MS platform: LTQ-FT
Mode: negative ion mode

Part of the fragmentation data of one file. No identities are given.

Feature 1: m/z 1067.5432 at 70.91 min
strong (>30%): 734.4973 742.2954 880.5629 922.3689 968.4792 1050.4369
medium (5-30%): 584.3633 651.4462 652.6056 680.4292 724.3926 733.5981 942.8452 967.5251

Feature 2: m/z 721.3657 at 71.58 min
strong (>30%): 675.1206
medium (5-30%): 255.1810 397.1865
weak (<5%): 305.0917 391.1598 415.2765 483.2229 660.4251 661.3704 703.3204

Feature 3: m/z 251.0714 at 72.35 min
strong (>30%): 207.1160 208.1678 223.0908
medium (5-30%): 173.7870 179.1081 206.2405 222.1246 224.1579 233.1629

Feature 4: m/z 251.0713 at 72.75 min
strong (>30%): 251.0750
weak (<5%): 206.1524 207.1105 208.0947 209.0958 222.0722 222.9991

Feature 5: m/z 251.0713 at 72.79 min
strong (>30%): 207.0818 208.0423 223.1554
medium (5-30%): 105.0772 222.1882

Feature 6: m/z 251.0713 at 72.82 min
strong (>30%): 149.0467 195.1152 208.1771 209.0547 222.1630 223.1168
medium (5-30%): 224.0100

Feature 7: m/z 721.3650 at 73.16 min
strong (>30%): 675.1743
medium (5-30%): 397.2070
weak (<5%): 255.2703 391.3232 415.2559 660.4751

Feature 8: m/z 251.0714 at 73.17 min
strong (>30%): 207.0032 207.9851 222.1803 223.0868
medium (5-30%): 145.1500 223.9627

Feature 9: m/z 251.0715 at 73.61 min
strong (>30%): 206.0469 207.1480 208.0973 208.9402 222.0835 223.1615 233.1534
medium (5-30%): 170.9170 179.1644 193.9351 224.2788

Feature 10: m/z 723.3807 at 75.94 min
strong (>30%): 677.1647
medium (5-30%): 397.2338
weak (<5%): 255.1877 415.2624

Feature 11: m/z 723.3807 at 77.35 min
strong (>30%): 677.2024
medium (5-30%): 397.1746
weak (<5%): 415.3018

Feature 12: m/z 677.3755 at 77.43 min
strong (>30%): 397.2359 415.2693
medium (5-30%): 235.1127 279.2947 305.1497
weak (<5%): 253.1158 287.1914

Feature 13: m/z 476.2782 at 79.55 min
strong (>30%): 279.2359
weak (<5%): 214.1153

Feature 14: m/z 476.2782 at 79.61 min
strong (>30%): 279.2387
weak (<5%): 214.1138

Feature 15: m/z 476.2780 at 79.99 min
strong (>30%): 279.2844
weak (<5%): 214.1330

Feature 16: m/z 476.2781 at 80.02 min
strong (>30%): 279.2424
weak (<5%): 213.9933

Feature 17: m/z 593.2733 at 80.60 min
strong (>30%): 241.0595 277.2889 315.1289 413.2904
weak (<5%): 223.0875 275.2793 333.2308 431.3230

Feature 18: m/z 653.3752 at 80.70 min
strong (>30%): 397.1613 415.2687
medium (5-30%): 235.0714 287.2000 305.1678
weak (<5%): 253.2109 255.2488 323.1345

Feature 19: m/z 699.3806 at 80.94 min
strong (>30%): 653.1974
medium (5-30%): 397.2795
weak (<5%): 415.2314

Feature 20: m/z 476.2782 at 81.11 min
strong (>30%): 279.2397
weak (<5%): 196.1094

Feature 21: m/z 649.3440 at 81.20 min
strong (>30%): 603.2286
weak (<5%): 323.2515 341.2768

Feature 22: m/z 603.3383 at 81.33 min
strong (>30%): 279.2717 341.1192
medium (5-30%): 321.1368 323.1240
weak (<5%): 179.0152 293.3112 303.2152 351.0160

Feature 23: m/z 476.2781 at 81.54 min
strong (>30%): 279.2512
weak (<5%): 196.1308 214.1655

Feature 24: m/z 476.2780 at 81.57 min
strong (>30%): 279.2424
weak (<5%): 195.9970 214.0217

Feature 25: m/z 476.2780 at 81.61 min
strong (>30%): 279.2412
weak (<5%): 196.0869 214.0090

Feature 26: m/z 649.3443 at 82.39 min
strong (>30%): 603.3192
medium (5-30%): 341.1469

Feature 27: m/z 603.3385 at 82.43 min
strong (>30%): 279.3314 341.0930
medium (5-30%): 323.0987
weak (<5%): 179.0826 293.3454 321.3885

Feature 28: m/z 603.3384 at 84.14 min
strong (>30%): 279.3441 323.0532
medium (5-30%): 341.1964

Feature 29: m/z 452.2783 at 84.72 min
strong (>30%): 255.2190
weak (<5%): 214.0023

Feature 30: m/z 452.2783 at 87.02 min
strong (>30%): 255.2011
weak (<5%): 196.0013

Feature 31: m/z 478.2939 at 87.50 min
strong (>30%): 281.3366
weak (<5%): 214.1542

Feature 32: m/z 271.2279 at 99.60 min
strong (>30%): 225.2179
weak (<5%): 253.2904

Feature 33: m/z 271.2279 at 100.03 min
strong (>30%): 225.2144
weak (<5%): 253.2857

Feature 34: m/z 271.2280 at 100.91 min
strong (>30%): 225.2134
weak (<5%): 253.2797

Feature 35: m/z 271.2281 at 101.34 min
strong (>30%): 225.2150
weak (<5%): 253.3283
